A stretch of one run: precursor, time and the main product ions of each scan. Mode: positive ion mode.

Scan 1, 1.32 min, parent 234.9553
**+++, 30-100%** 234.9540
**++, 10-30%** 84.9676	203.9412	186.9429
**+, 0-10%** 209.9531	198.9328	201.9120	213.9220	183.9216	193.9411	216.9417	208.9376	204.9528	142.9917	194.9409	167.9540	152.9320	183.8592	193.9125	95.0174	100.9651	121.0720	125.0091	170.9340	195.9215	202.9545	87.1095	120.0856	218.9480	152.9696	185.9312	199.9281	118.9253	191.0238	163.0056	225.0685

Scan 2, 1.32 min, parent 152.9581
**+++, 30-100%** 152.9575	134.9467
**++, 10-30%** 79.0044	142.9882	97.0129	98.0074	110.9858
**+, 0-10%** 84.0542	103.9988	117.9408	147.0004	116.9356	136.9324	83.0575	110.0664	135.9531	113.0232	128.9918	116.9924	107.9519	125.0079

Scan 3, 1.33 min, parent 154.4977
**+++, 30-100%** 142.9889	133.9853
**++, 10-30%** 104.0030	97.0035	124.9743	106.9694	78.9913	119.0274
**+, 0-10%** 125.0132	115.9755	134.9839	128.9635	146.9681	97.9632	84.0526	88.9586	123.0179	125.9958	136.0147	152.9546	131.9786	134.9432	135.9519	144.0012	113.0051	94.9981	116.9367	146.0280	136.9433	138.9008	144.8541	138.9583

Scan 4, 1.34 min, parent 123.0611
**+++, 30-100%** 80.0578	123.0607	104.0023
**++, 10-30%** 78.0416	97.0033	84.9705	96.0516	81.0614	77.9489	81.9884	85.9931	91.0295	99.0158	95.0820	78.9886	88.9986
**+, 0-10%** 95.0562	104.9822	98.9989	81.0006

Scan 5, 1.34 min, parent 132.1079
**+++, 30-100%** 84.9677	104.0013
**++, 10-30%** 102.9774	86.1032	124.9784
**+, 0-10%** 120.9789	85.9714	122.0279	115.9739	78.9847	86.9995	94.9985	103.0647	88.9961	108.9730	97.0008	110.9820	113.0070	105.0037	100.9533	114.0975

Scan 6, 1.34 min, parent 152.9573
**+++, 30-100%** 152.9576	97.0155	134.9509
**++, 10-30%** 104.0038	94.9978	79.0051	116.9365	99.0122	101.0512	105.9553	89.0022	101.0148	114.0536	125.0126
**+, 0-10%** 134.9974	106.9608	88.0297	112.0456	125.0786	128.9302	81.0764	127.0618	143.0115	126.9718	90.9550	99.0485	88.9605	107.0000	140.9541	117.9362	145.9440

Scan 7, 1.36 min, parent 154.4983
**+++, 30-100%** 142.9904	133.9849
**++, 10-30%** 104.0022	136.9435	134.9481	135.0059
**+, 0-10%** 141.0569	97.0177	124.9796	116.9333	146.9836	88.9992	143.0983	95.9951	86.9995	113.9441	118.0382	79.0038	144.1036	95.0923	152.9597	78.9933	128.1177	117.0109	142.9590	111.0213	113.0412	119.9588	138.9581	117.0980

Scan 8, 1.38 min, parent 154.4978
**+++, 30-100%** 142.9895	133.9875
**++, 10-30%** 104.0026	90.9547	124.9786	81.0506
**+, 0-10%** 140.0428	113.9894	134.9449	84.9697	88.9586	136.9412	136.9744	96.9992	134.9847	80.0492	113.0086	121.0125	118.9279	142.9586	116.9928	136.0407	115.9765	85.0708	94.9702	100.9467	116.9399	150.0059	135.9461

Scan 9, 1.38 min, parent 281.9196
**+++, 30-100%** 263.9093
**++, 10-30%** 281.9212	203.9429	237.8852	264.9991
**+, 0-10%** 218.9550	245.8948	264.9118	119.0580	144.0718	244.9448	200.9357	240.9373	93.0780	204.9492	152.9504	279.9151	84.9173	177.0936	92.0644	185.9347	228.8801	252.8965	167.9226	237.9374	262.9304	198.9385	212.9274	79.0678	184.9418	194.9145	217.0028	193.9413	261.7672	90.9574	234.9046

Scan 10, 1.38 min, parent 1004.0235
**+++, 30-100%** 84.0886	84.9681
**++, 10-30%** 86.1030	944.0071	789.9945	944.9834	87.1072
**+, 0-10%** 460.3162	746.6686	845.0754	108.0356	754.1227	770.6997	453.9440	666.7582	767.0170	776.6185	413.3359	84.9164	760.6612	802.6058	861.2749	968.5746	710.6731	783.6907	345.9406	803.6208	902.0101	166.0329	411.9258	685.0495	921.8474	102.9761	250.9156	680.0710	258.9547

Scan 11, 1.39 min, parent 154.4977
**+++, 30-100%** 133.9833	142.9910
**++, 10-30%** 124.9767	94.9975	104.0006	152.9559	96.9987	113.0063
**+, 0-10%** 127.1221	90.9611	134.1583	135.0022	99.0097	141.0563	134.9493	86.9971	90.9432	127.9728	81.0006	128.9939	151.0192	109.9635	140.9940	151.9931	143.1261

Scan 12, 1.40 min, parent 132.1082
**+++, 30-100%** 84.9669
**++, 10-30%** 104.0055	102.9789
**+, 0-10%** 94.9995	124.9794	86.1021	84.9124	120.9360	116.9907	127.0030	113.0065	125.1440	75.9528	99.0100	107.0141	117.9674	85.9517	93.0274	97.0023	126.9744	74.9402	86.9645	116.9377	87.1042

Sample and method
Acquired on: impact
Preparation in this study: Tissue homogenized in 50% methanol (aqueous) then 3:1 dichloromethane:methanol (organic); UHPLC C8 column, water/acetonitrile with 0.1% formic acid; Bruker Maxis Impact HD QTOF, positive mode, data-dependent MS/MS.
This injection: run type: pooled QC; method: organic extract, LC-MS positive
Dataset: Leishmania major ear infection Apr 2017
Tags: cutaneous leishmaniasis, ear
